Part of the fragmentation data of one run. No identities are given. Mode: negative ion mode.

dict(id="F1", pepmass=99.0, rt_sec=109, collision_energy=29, moz=np.array([54.7,98.7]), height=np.array([48,1000]))

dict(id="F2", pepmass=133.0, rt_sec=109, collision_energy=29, moz=np.array([114.9,133.0]), height=np.array([15,1000]))

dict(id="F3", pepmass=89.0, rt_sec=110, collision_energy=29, moz=np.array([71.0,76.0,88.8]), height=np.array([1,1,1000]))

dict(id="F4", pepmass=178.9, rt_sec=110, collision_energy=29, moz=np.array([70.7,86.8,88.7,100.9,106.2,106.9,112.9,116.8,118.9,124.9,127.9,130.8,133.0,134.6,135.8,138.0,140.9,142.9,146.9,148.2,148.9,150.0,151.0,158.9,160.9,161.9,178.9]), height=np.array([23,57,199,34,16,21,84,42,237,16,35,72,84,1000,13,10,21,393,17,22,75,14,13,41,756,11,22]))

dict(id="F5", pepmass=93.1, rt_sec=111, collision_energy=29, moz=np.array([61.0,61.9,92.7]), height=np.array([5,2,1000]))

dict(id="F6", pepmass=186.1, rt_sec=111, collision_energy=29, moz=np.array([71.8,88.8,89.8,90.8,91.7,92.9,93.8,110.6,111.5,115.9,116.8,120.8,121.9,122.9,124.0,125.0,130.0,134.8,135.8,140.9,142.0,143.0,145.9,147.0,148.0,148.9,153.2,153.9,154.8,155.9,164.9,165.9,167.0,168.0,169.0,185.9]), height=np.array([23,37,41,126,182,139,37,48,20,123,62,18,72,165,317,282,70,62,43,1000,106,57,52,240,311,90,18,26,51,32,24,223,644,352,58,26]))

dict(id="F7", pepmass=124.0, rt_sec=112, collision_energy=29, moz=np.array([61.7,79.6,91.8,103.9,104.9,123.9]), height=np.array([1000,705,11,25,58,126]))

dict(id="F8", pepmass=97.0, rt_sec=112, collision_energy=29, moz=np.array([52.7,96.7]), height=np.array([27,1000]))

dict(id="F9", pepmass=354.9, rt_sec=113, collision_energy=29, moz=np.array([311.0]), height=np.array([1000]))

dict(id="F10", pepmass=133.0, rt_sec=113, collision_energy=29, moz=np.array([114.9,132.9]), height=np.array([15,1000]))

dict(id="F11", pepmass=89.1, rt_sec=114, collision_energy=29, moz=np.array([87.8,88.7]), height=np.array([125,1000]))

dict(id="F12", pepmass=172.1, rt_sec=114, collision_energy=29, moz=np.array([71.8,72.8,153.0,153.9,172.0]), height=np.array([10,20,367,756,1000]))

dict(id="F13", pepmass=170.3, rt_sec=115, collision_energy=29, moz=np.array([71.9,151.3,151.9,152.9,154.0,170.0]), height=np.array([38,20,368,1000,48,189]))

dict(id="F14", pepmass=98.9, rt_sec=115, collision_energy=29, moz=np.array([54.7,98.6]), height=np.array([37,1000]))

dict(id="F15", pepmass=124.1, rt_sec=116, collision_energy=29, moz=np.array([61.7,79.6,91.8,103.7,104.9,105.9,123.8]), height=np.array([1000,737,14,21,62,14,125]))

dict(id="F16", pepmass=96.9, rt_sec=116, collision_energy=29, moz=np.array([52.7,96.7]), height=np.array([18,1000]))

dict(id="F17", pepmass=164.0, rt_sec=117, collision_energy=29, moz=np.array([71.9,146.9,163.9]), height=np.array([24,957,1000]))

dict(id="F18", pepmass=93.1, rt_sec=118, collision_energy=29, moz=np.array([73.0,92.8]), height=np.array([8,1000]))

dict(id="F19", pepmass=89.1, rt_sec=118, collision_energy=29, moz=np.array([87.9,88.8]), height=np.array([144,1000]))

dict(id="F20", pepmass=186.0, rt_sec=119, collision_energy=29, moz=np.array([86.8,89.0,89.9,90.8,91.9,92.8,103.9,110.7,114.9,115.8,116.8,121.9,122.8,123.8,124.9,126.8,134.0,135.0,135.9,140.0,141.0,141.8,143.0,145.8,146.9,147.9,148.9,153.9,155.0,155.9,165.8,166.8,167.9,169.0,173.0,186.3]), height=np.array([49,79,90,132,221,177,43,71,51,132,156,102,166,401,299,29,38,51,129,62,282,46,108,89,452,418,97,64,61,51,436,1000,503,72,52,38]))

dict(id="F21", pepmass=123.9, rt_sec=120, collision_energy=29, moz=np.array([59.7,61.8,79.2,79.8,91.7,92.8,103.9,104.9,123.8]), height=np.array([10,1000,232,534,24,14,26,66,122]))

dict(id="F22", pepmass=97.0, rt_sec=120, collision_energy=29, moz=np.array([52.7,96.8]), height=np.array([23,1000]))

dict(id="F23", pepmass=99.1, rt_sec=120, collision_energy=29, moz=np.array([54.8,98.7]), height=np.array([41,1000]))

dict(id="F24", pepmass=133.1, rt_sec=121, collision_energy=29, moz=np.array([114.9,132.9]), height=np.array([12,1000]))

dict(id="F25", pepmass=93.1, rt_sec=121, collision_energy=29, moz=np.array([73.0,92.8]), height=np.array([9,1000]))

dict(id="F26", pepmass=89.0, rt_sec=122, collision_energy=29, moz=np.array([57.9,88.7]), height=np.array([1,1000]))

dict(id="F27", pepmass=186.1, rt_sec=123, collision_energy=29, moz=np.array([88.8,89.8,90.7,91.8,92.8,93.9,103.9,109.5,110.5,114.8,115.8,116.9,120.8,121.9,122.9,123.9,124.9,127.3,134.8,135.8,140.0,141.0,142.1,144.9,145.9,146.9,148.0,149.0,154.0,155.0,155.8,166.0,166.9,168.1,168.9,186.2]), height=np.array([49,105,148,254,174,40,42,44,50,58,221,91,46,124,198,452,457,28,118,93,52,291,39,37,150,457,456,125,75,130,58,415,1000,463,64,30]))

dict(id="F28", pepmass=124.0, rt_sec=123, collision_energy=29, moz=np.array([61.6,79.5,91.8,92.9,103.8,104.8,105.9,123.9]), height=np.array([1000,729,25,12,24,57,12,109]))

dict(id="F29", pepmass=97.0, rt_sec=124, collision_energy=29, moz=np.array([52.7,96.8]), height=np.array([26,1000]))

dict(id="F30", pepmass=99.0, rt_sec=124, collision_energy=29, moz=np.array([54.8,98.7]), height=np.array([42,1000]))

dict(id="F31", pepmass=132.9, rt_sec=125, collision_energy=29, moz=np.array([114.9,132.8]), height=np.array([16,1000]))

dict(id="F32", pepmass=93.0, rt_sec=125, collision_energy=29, moz=np.array([71.9,72.9,73.9,92.8]), height=np.array([1,3,7,1000]))

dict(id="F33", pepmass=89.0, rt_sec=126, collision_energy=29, moz=np.array([87.8,88.7]), height=np.array([159,1000]))

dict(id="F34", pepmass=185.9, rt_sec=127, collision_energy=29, moz=np.array([72.9,88.9,89.9,90.9,91.8,92.9,103.9,110.8,111.9,114.8,115.9,116.9,121.9,122.8,123.9,124.8,127.0,134.0,135.0,135.8,136.9,141.0,141.9,145.8,147.0,147.8,148.9,153.9,155.1,156.0,156.9,165.2,165.9,166.9,167.8,186.0]), height=np.array([35,50,81,120,207,177,36,76,38,55,153,62,180,189,378,209,36,41,46,62,30,668,102,198,406,371,135,57,84,32,37,75,404,1000,521,64]))

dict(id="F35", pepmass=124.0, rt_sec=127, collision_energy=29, moz=np.array([59.9,61.6,78.5,79.7,91.8,103.9,104.9,105.9,123.9]), height=np.array([10,1000,24,735,31,33,78,13,150]))

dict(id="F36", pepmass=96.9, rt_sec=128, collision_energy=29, moz=np.array([52.8,96.7]), height=np.array([25,1000]))

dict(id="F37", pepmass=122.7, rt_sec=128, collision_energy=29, moz=np.array([58.8,59.8,62.0,77.8,80.0,90.0,93.9,103.0,103.9,104.8,122.9]), height=np.array([31,71,5,66,5,10,14,21,46,58,1000]))

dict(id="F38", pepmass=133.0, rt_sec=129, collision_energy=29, moz=np.array([114.7,132.8]), height=np.array([15,1000]))

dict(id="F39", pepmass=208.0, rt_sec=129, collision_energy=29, moz=np.array([118.9,120.0,121.0,145.0,146.1,147.1,163.1,164.0,165.1,177.0,189.0,190.0,191.0,208.1]), height=np.array([41,188,90,39,79,13,26,1000,26,15,29,70,17,19]))

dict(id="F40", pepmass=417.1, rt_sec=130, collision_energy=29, moz=np.array([208.1]), height=np.array([1000]))

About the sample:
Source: Nicotiana tabacum
Run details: method: LC-MS negative ion mode, Thermo LTQ; material: leaf; strain: White Burley
Title: M-CMV infected Nicotiana tabacum
